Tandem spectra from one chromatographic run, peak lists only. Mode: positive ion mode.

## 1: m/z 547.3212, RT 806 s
343.2669 / 0.062
357.2921 / 0.063
389.3034 / 0.066
415.2436 / 0.086
417.3291 / 0.225
433.1823 / 0.077
443.3344 / 0.069
445.2622 / 0.058
447.4644 / 0.055
459.4289 / 0.108
473.2645 / 0.083
475.2166 / 0.059
487.3915 / 0.237
489.2478 / 0.130
501.4297 / 0.089
503.2389 / 0.075
511.4158 / 0.095
512.3416 / 0.096
528.6461 / 0.347
529.4943 / 1.000
530.3891 / 0.532
538.7751 / 0.064

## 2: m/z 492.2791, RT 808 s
111.1469 / 0.108
113.0380 / 0.167
123.0565 / 0.158
125.1113 / 0.132
139.1172 / 0.127
157.1970 / 0.188
171.2214 / 0.084
270.2920 / 0.268
361.3170 / 0.086
362.1989 / 0.478
403.3326 / 0.091
417.2673 / 0.120
432.3290 / 0.382
433.2529 / 0.083
434.2245 / 0.092
456.3466 / 0.133
457.2894 / 0.269
473.4845 / 0.340
474.4149 / 1.000
475.2619 / 0.992
483.4548 / 0.108
484.1119 / 0.199

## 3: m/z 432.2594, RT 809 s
99.1346 / 0.066
123.1651 / 0.066
127.1664 / 0.108
141.1690 / 0.099
275.2001 / 0.078
289.2478 / 0.111
293.3381 / 0.077
303.2011 / 0.089
312.3225 / 0.061
319.1063 / 0.075
321.0010 / 0.123
322.8710 / 0.102
333.3034 / 0.102
345.2347 / 0.083
373.1355 / 0.185
375.2571 / 0.112
389.1861 / 0.063
397.3400 / 0.134
398.2824 / 0.118
415.2205 / 1.000
416.2137 / 0.874
425.1862 / 0.080

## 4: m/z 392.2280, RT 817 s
97.1022 / 0.089
99.1339 / 0.130
114.1492 / 0.173
126.9537 / 0.128
149.1299 / 1.000
150.0506 / 0.390
157.1932 / 0.156
167.1772 / 0.215
168.2144 / 0.101
169.1445 / 0.081
235.0097 / 0.077
260.8452 / 0.158
262.3034 / 0.150
279.2666 / 0.467
280.1533 / 0.582
313.1635 / 0.063
332.3009 / 0.201
349.0867 / 0.064
356.2469 / 0.083
357.2244 / 0.115
374.2941 / 0.493
375.1621 / 0.821

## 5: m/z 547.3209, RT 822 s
123.1261 / 0.055
305.2136 / 0.061
341.1850 / 0.070
343.2954 / 0.084
374.3604 / 0.059
417.1742 / 0.215
433.4066 / 0.068
443.3623 / 0.078
459.3793 / 0.139
471.3205 / 0.096
473.3912 / 0.081
485.5129 / 0.067
487.2437 / 0.186
489.3587 / 0.174
501.4750 / 0.087
503.3775 / 0.069
511.4582 / 0.102
512.4128 / 0.097
528.6465 / 0.200
529.4803 / 1.000
530.3646 / 0.579
538.7693 / 0.055

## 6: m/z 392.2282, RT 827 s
99.1133 / 0.072
115.0835 / 0.139
131.0992 / 0.053
141.1688 / 0.075
149.0682 / 1.000
150.0306 / 0.354
157.1472 / 0.084
167.1270 / 0.290
243.2736 / 0.058
261.2993 / 0.079
262.2556 / 0.276
279.1826 / 0.323
280.2202 / 0.513
329.3135 / 0.061
330.2888 / 0.058
333.2100 / 0.085
334.2247 / 0.056
347.1131 / 0.079
352.1178 / 0.055
357.1662 / 0.203
374.3133 / 0.509
375.2854 / 0.413

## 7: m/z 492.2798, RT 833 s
111.0479 / 0.116
113.0142 / 0.134
115.0585 / 0.086
122.9909 / 0.123
137.1399 / 0.077
157.0754 / 0.149
270.3126 / 0.458
360.3272 / 0.078
362.1995 / 0.373
415.1154 / 0.124
417.3573 / 0.075
429.3724 / 0.072
432.0837 / 0.270
434.3521 / 0.125
447.3258 / 0.150
448.3914 / 0.089
456.7260 / 0.072
457.3951 / 0.188
473.4727 / 0.219
474.4388 / 1.000
475.3363 / 0.751
483.8423 / 0.160

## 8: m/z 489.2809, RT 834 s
123.1422 / 0.060
271.0541 / 0.068
307.1117 / 0.078
317.0746 / 0.222
329.1407 / 0.118
335.1438 / 0.135
359.2599 / 0.138
377.1028 / 0.422
389.3038 / 0.068
401.2079 / 0.102
413.3557 / 0.073
415.2601 / 0.106
429.1317 / 0.282
431.2375 / 0.178
433.1718 / 0.073
443.3280 / 0.076
445.3410 / 0.118
453.5270 / 0.143
454.3880 / 0.107
471.2574 / 1.000
472.2596 / 0.450
480.7618 / 0.915

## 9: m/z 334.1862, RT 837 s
97.0826 / 0.301
99.0239 / 0.121
101.0826 / 0.444
109.1242 / 0.170
113.1006 / 0.250
115.0707 / 0.210
123.1282 / 0.158
131.0927 / 0.125
140.9736 / 0.152
149.1499 / 0.106
155.1377 / 0.109
157.1458 / 0.187
167.1368 / 0.158
169.1964 / 0.231
171.1750 / 0.258
215.0270 / 0.201
259.2579 / 0.122
274.0938 / 0.181
298.2526 / 0.103
299.2114 / 0.100
316.1304 / 0.813
317.1058 / 1.000

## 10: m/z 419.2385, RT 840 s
149.0235 / 0.346
359.8323 / 0.046
360.8392 / 1.000
362.2414 / 0.030

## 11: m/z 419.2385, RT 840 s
71.0558 / 0.061
113.1501 / 0.060
123.1638 / 0.042
127.1090 / 0.767
141.1830 / 0.073
149.1616 / 0.161
261.1310 / 0.071
275.1707 / 1.000
279.2587 / 0.044
289.1079 / 0.172
293.1857 / 0.275
331.3459 / 0.075
359.0689 / 0.211
360.9087 / 0.072
361.7620 / 0.058
363.2284 / 0.106
375.2978 / 0.038
383.3731 / 0.060
384.2611 / 0.058
400.7001 / 0.091
401.3584 / 0.549
402.3586 / 0.145

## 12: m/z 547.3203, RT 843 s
323.1400 / 0.067
341.1531 / 0.101
357.2930 / 0.059
405.2336 / 0.061
417.1783 / 0.412
431.2162 / 0.069
435.3282 / 0.057
447.1436 / 0.115
459.3549 / 0.115
471.2941 / 0.104
473.2734 / 0.105
484.2897 / 0.059
485.3814 / 0.064
487.2559 / 0.229
489.2454 / 0.234
503.4306 / 0.102
511.3345 / 0.202
512.3038 / 0.066
528.5698 / 0.284
529.3976 / 1.000
530.2982 / 0.694
538.5804 / 0.150

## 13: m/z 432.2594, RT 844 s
85.1000 / 0.446
99.1227 / 0.167
127.1123 / 0.649
149.0946 / 0.101
275.2924 / 0.573
280.8271 / 0.056
289.0995 / 0.504
293.2128 / 0.547
307.2785 / 0.343
311.2962 / 0.059
319.2258 / 0.073
321.0529 / 0.108
323.1501 / 0.096
345.3730 / 0.083
373.3373 / 0.194
375.3363 / 0.129
387.3968 / 0.075
389.3051 / 0.057
397.3132 / 0.143
398.1972 / 0.139
415.2728 / 1.000
416.2720 / 0.968

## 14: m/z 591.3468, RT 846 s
361.2083 / 0.088
387.2259 / 0.094
401.2767 / 0.065
403.2832 / 0.098
405.2725 / 0.095
417.3955 / 0.087
461.1979 / 0.350
471.3219 / 0.075
477.2812 / 0.077
503.1868 / 0.234
517.2902 / 0.154
529.4056 / 0.106
531.3345 / 0.333
532.5317 / 0.082
533.4217 / 0.234
545.5859 / 0.111
547.2194 / 0.076
555.8417 / 0.184
572.6802 / 0.189
573.4657 / 1.000
574.4885 / 0.609
582.5912 / 0.065

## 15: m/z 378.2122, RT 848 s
95.0794 / 0.112
97.1260 / 0.383
99.0721 / 0.817
101.1147 / 0.194
109.1320 / 0.122
111.1248 / 0.256
113.0306 / 0.441
115.1162 / 0.479
123.1268 / 0.254
125.0353 / 0.130
137.0376 / 0.174
141.0931 / 0.281
155.1337 / 0.160
157.0830 / 0.455
177.1751 / 0.124
248.2005 / 0.373
290.3032 / 0.097
318.1893 / 0.193
333.2208 / 0.099
343.1820 / 0.268
360.3061 / 1.000
361.2344 / 0.848

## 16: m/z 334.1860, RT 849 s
99.1037 / 0.107
101.1185 / 0.395
109.1138 / 0.202
113.0907 / 0.193
115.0681 / 0.309
123.0608 / 0.076
131.0796 / 0.122
141.1321 / 0.076
149.1180 / 0.182
157.1303 / 0.220
167.0658 / 0.203
169.1225 / 0.171
171.1431 / 0.200
187.1192 / 0.082
204.2391 / 0.079
274.2631 / 0.108
276.2020 / 0.077
290.1958 / 0.082
292.1097 / 0.086
299.2264 / 0.152
316.1476 / 0.911
317.1472 / 1.000

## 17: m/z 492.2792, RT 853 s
111.1053 / 0.095
123.1419 / 0.088
137.0898 / 0.068
141.0635 / 0.083
155.0665 / 0.068
157.0816 / 0.172
270.2939 / 0.105
287.0923 / 0.084
362.2265 / 0.253
403.4384 / 0.078
415.3355 / 0.091
432.3166 / 0.270
433.1729 / 0.075
434.3031 / 0.082
441.3665 / 0.084
447.5145 / 0.065
456.3022 / 0.089
457.3122 / 0.200
473.6543 / 0.265
474.4391 / 1.000
475.3556 / 0.750
483.9738 / 0.072

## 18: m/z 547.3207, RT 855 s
303.1399 / 0.048
305.1168 / 0.082
341.2310 / 0.056
357.3189 / 0.082
375.2471 / 0.054
415.4018 / 0.079
417.3314 / 0.193
433.2144 / 0.057
459.3534 / 0.069
471.3625 / 0.055
473.2640 / 0.070
487.2088 / 0.297
489.3282 / 0.158
503.3574 / 0.114
511.5255 / 0.110
512.3066 / 0.113
515.4113 / 0.064
528.6797 / 0.230
529.4586 / 1.000
530.3481 / 0.479
538.3622 / 0.091
539.0971 / 0.072

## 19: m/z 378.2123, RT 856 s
85.0808 / 0.103
95.1294 / 0.156
99.0158 / 0.732
101.1333 / 0.187
111.1305 / 0.199
113.0214 / 0.357
115.0556 / 0.353
123.1115 / 0.196
139.1223 / 0.105
141.1524 / 0.269
142.1716 / 0.163
157.0309 / 0.298
159.0975 / 0.092
221.9225 / 0.080
248.0305 / 0.448
318.1386 / 0.165
319.6886 / 0.105
327.1731 / 0.082
336.2391 / 0.139
343.2077 / 0.172
360.1813 / 1.000
361.1801 / 0.757

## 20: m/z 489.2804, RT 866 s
123.1546 / 0.060
317.0213 / 0.167
327.2683 / 0.443
328.2661 / 0.895
359.2302 / 0.134
377.0723 / 0.253
389.2628 / 0.057
395.0945 / 0.049
401.0355 / 0.154
413.1978 / 0.081
427.3157 / 0.064
429.1548 / 0.192
431.3018 / 0.121
433.3854 / 0.079
445.2823 / 0.122
453.5134 / 0.067
454.2094 / 0.191
470.4102 / 0.080
471.3148 / 1.000
472.2388 / 0.525
477.9625 / 0.060
480.7793 / 0.608

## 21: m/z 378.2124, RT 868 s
95.1201 / 0.224
97.0490 / 0.496
99.0698 / 0.417
101.0986 / 0.411
109.1195 / 0.096
111.1450 / 0.186
113.1121 / 0.208
123.1637 / 0.214
125.1394 / 0.103
137.0108 / 0.227
141.1676 / 0.368
157.1450 / 0.335
231.1483 / 0.163
248.1191 / 0.373
318.2170 / 0.201
320.1694 / 0.119
334.2877 / 0.105
342.2798 / 0.133
343.2383 / 0.166
360.3349 / 1.000
361.1826 / 0.777
363.0013 / 0.132

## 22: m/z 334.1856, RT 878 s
101.1120 / 0.306
109.1425 / 0.153
113.0749 / 0.181
115.1257 / 0.277
131.1005 / 0.125
139.1704 / 0.160
149.1163 / 0.293
155.1870 / 0.085
167.1144 / 0.154
169.1348 / 0.382
171.1504 / 0.278
187.2155 / 0.083
215.1840 / 0.092
257.2832 / 0.098
271.1889 / 0.114
274.2745 / 0.214
290.1919 / 0.084
298.1183 / 0.087
299.2697 / 0.179
306.3776 / 0.132
316.2012 / 0.817
317.2138 / 1.000

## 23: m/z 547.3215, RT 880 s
305.2275 / 0.070
343.1776 / 0.085
359.3141 / 0.069
389.2671 / 0.074
401.3241 / 0.070
417.2549 / 0.274
433.3990 / 0.069
443.2873 / 0.079
447.3440 / 0.081
459.5036 / 0.136
471.5068 / 0.108
473.3396 / 0.061
487.4021 / 0.287
489.2917 / 0.218
501.3806 / 0.066
503.3283 / 0.131
511.3492 / 0.101
512.3950 / 0.114
528.5470 / 0.276
529.4802 / 1.000
530.3700 / 0.810
538.6224 / 0.122

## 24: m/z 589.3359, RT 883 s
255.2804 / 0.105
269.2194 / 0.098
329.2642 / 0.095
399.3211 / 0.110
401.3342 / 0.124
415.4828 / 0.094
417.2119 / 0.143
419.2440 / 0.126
457.2787 / 0.102
459.1948 / 0.375
500.7742 / 0.094
501.4531 / 0.305
515.3683 / 0.109
527.6500 / 0.109
529.2774 / 0.386
531.3419 / 0.379
544.9526 / 0.140
553.3197 / 0.230
554.3264 / 0.199
570.7947 / 0.173
571.5023 / 1.000
572.4901 / 0.426

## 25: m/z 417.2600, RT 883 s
123.1584 / 0.078
197.1362 / 0.050
255.0586 / 0.058
271.1390 / 0.062
277.2443 / 0.089
283.3247 / 0.061
287.1679 / 0.055
297.2922 / 0.111
298.3306 / 0.056
329.1932 / 0.184
340.2638 / 0.054
357.2116 / 0.214
359.3644 / 0.169
361.3451 / 0.090
371.1705 / 0.089
373.2705 / 0.059
375.2812 / 0.096
381.3045 / 0.177
382.2896 / 0.153
389.2870 / 0.070
399.2780 / 1.000
400.3036 / 0.638

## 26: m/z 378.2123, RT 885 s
97.0542 / 0.652
99.0383 / 0.628
101.0606 / 0.288
109.0313 / 0.117
111.1096 / 0.228
113.0134 / 0.513
115.0344 / 0.521
123.1375 / 0.343
137.1470 / 0.120
141.0047 / 0.436
142.0878 / 0.150
149.0789 / 0.108
157.1515 / 0.373
171.1578 / 0.150
195.1882 / 0.119
231.1235 / 0.162
248.1813 / 0.425
318.1162 / 0.247
342.1086 / 0.153
343.1397 / 0.166
360.2921 / 0.920
361.1380 / 1.000

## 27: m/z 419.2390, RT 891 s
149.0236 / 0.298
246.8554 / 0.032
273.9490 / 0.034
304.0805 / 0.035
309.9843 / 0.036
360.8390 / 1.000
363.1786 / 0.046
383.3183 / 0.040

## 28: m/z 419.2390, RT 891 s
71.0770 / 0.066
113.1311 / 0.068
123.1378 / 0.076
141.1338 / 0.068
148.9675 / 0.211
261.2108 / 0.066
275.0822 / 0.945
289.2769 / 0.103
293.2229 / 0.250
305.1301 / 0.079
319.2776 / 0.086
331.2829 / 0.100
355.1797 / 0.069
359.1839 / 0.131
360.6841 / 0.100
361.3124 / 0.087
363.1758 / 0.214
375.2832 / 0.073
377.2913 / 0.078
383.2901 / 0.073
401.2355 / 1.000
402.1963 / 0.323

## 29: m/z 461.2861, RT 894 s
123.1212 / 0.079
141.1089 / 0.121
155.1042 / 0.073
255.1586 / 0.134
269.2346 / 0.071
289.2187 / 0.155
303.3206 / 0.065
313.2071 / 0.060
321.2788 / 0.071
373.3278 / 0.106
387.2546 / 0.088
401.2943 / 0.232
403.3259 / 0.123
404.4129 / 0.070
405.4082 / 0.085
415.2348 / 0.164
417.3904 / 0.082
425.3802 / 0.144
426.3127 / 0.093
442.5250 / 0.166
443.3948 / 1.000
444.3498 / 0.521

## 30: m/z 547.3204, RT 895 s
211.1742 / 0.057
271.1964 / 0.048
305.1704 / 0.057
344.1812 / 0.050
373.3612 / 0.046
415.2442 / 0.075
417.2646 / 0.232
431.3770 / 0.056
447.3767 / 0.068
459.3709 / 0.152
471.3684 / 0.091
473.3131 / 0.072
487.2219 / 0.331
489.3129 / 0.219
503.3095 / 0.083
511.6230 / 0.135
512.4146 / 0.089
515.4403 / 0.048
528.6429 / 0.264
529.4788 / 1.000
530.3300 / 0.551
538.8595 / 0.122

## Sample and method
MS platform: LTQ Velos ETD
This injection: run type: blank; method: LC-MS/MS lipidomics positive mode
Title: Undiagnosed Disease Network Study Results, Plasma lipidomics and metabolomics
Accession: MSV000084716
